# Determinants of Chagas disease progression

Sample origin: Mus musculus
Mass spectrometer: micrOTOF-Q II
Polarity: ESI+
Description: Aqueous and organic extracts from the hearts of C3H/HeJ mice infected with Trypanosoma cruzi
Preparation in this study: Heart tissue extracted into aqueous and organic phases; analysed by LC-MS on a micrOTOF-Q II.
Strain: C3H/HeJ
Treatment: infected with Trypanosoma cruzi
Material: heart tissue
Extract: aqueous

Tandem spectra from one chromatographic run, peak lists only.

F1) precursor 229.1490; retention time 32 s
142.087 100
96.082 13
114.062 11
124.077 9
98.060 5
143.091 5
100.077 2
211.023 2
170.091 2
116.073 2
94.064 1

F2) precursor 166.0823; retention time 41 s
120.082 100
103.056 56
121.086 14
104.060 4
92.054 4
118.066 3

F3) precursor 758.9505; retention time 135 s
316.114 100
387.151 69
227.067 39
288.121 33
317.122 26
245.078 25
301.153 18
133.062 17
217.083 15
228.070 13
388.156 12
486.212 12
258.109 11
298.108 10
143.112 10

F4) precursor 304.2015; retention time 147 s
85.027 100
144.109 90
227.129 60
103.038 39
145.104 34
246.135 29
141.988 26
245.145 25
228.123 24
86.032 21

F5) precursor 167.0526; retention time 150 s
151.025 100
133.014 36
115.004 19
134.014 16
149.043 7
157.001 6
152.026 6
120.989 5
167.054 5
135.017 4

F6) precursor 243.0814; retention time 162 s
198.067 100
172.089 81
216.079 50
145.077 22
170.073 19
130.067 16
217.081 16
200.081 9
199.075 9
173.088 8
157.069 8
197.080 5
118.069 5
103.057 5
215.089 4
158.071 3
146.081 3
171.055 3
182.078 2
190.099 2
131.077 2

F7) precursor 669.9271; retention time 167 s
129.105 100
663.350 100
120.082 99
136.077 85
201.123 74
656.349 71
663.098 70
663.854 69
656.020 65
606.073 62
663.613 60
221.128 59
606.326 53
634.346 52
634.600 47
578.071 46
227.106 40
240.139 40
649.592 39
634.846 38
549.534 36
656.693 36

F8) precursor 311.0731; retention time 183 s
156.079 100
108.046 57
92.051 26
245.105 19
156.013 15
154.063 15
173.060 14
218.025 12
230.081 9
141.055 5
157.077 5
127.052 5
155.071 4
109.049 3
246.109 3
125.059 3
110.059 3
124.052 2
93.054 2
126.065 2
174.062 1
140.045 1

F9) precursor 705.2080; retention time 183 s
129.105 100
110.073 45
120.082 42
260.110 29
300.118 29
604.383 23
639.428 23
136.080 21
104.053 21
187.148 21
215.142 20
149.071 19
240.136 18
373.193 18
223.144 18
217.089 17
385.259 17
213.148 17
239.147 16
668.913 16
167.086 16
115.083 16

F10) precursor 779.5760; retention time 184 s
129.102 100
286.107 21
260.109 19
661.399 19
110.072 18
240.125 17
209.104 14
525.297 13
112.087 13
120.080 12
223.150 12
411.155 12
718.899 11
136.083 11
401.154 11
195.091 10
207.096 10
243.092 10
725.923 10
268.134 10
326.163 10
470.216 10

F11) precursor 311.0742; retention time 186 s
156.080 100
108.047 73
92.051 32
245.105 29
156.013 20
154.064 19
218.025 16
173.061 13
230.081 11
127.052 8
141.055 8
157.079 7
155.070 7
246.108 6
109.047 4
125.060 4
126.068 3
93.054 2
124.050 2
110.057 2
231.083 2
140.046 2

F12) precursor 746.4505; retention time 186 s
129.103 100
120.082 46
226.124 34
136.078 27
331.157 24
277.115 19
197.133 17
227.115 15
186.119 13
201.125 13
101.073 13
247.116 12
349.183 12
229.128 11
244.129 11
209.093 11
268.130 11
240.143 11
91.056 10
221.128 10
225.132 10
84.080 9
